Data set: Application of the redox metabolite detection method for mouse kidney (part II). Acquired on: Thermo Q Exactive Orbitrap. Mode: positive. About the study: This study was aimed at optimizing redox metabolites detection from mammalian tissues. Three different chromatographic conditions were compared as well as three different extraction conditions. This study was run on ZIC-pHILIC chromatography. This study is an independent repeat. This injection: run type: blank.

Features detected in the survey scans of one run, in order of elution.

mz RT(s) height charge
218.102 322 1.0e5 -
178.986 324 5.9e5 -
212.064 324 2.8e5 -
180.982 324 2.5e5 -
115.964 324 2.0e5 -
262.165 324 1.4e5 -
187.108 324 1.1e5 -
332.279 324 1.1e5 -
391.190 324 1.0e5 -
151.975 324 1.0e5 -
193.002 325 4.6e5 -
322.036 325 2.1e5 -
452.111 325 1.7e5 -
282.049 325 1.7e5 -
123.011 325 1.6e5 -
227.139 325 1.5e5 -
268.154 325 1.4e5 -
270.315 325 1.2e5 -
185.129 325 1.1e5 -
796.737 325 1.1e5 -
127.087 325 1.1e5 -
171.121 327 5.4e5 -
164.971 327 3.1e5 -
299.144 327 2.0e5 -
212.149 327 1.8e5 -
214.180 327 1.7e5 -
167.092 327 1.3e5 -
194.075 328 3.8e5 -
194.156 328 1.3e5 -
346.032 328 1.3e5 -
132.102 328 9.8e4 -
124.039 330 1.7e5 -
461.359 330 1.6e5 -
212.033 330 1.5e5 -
217.070 330 1.3e5 -
550.218 330 1.2e5 -
124.097 330 1.2e5 -
628.551 330 1.0e5 -
171.105 331 4.4e5 -
104.067 331 2.8e5 -
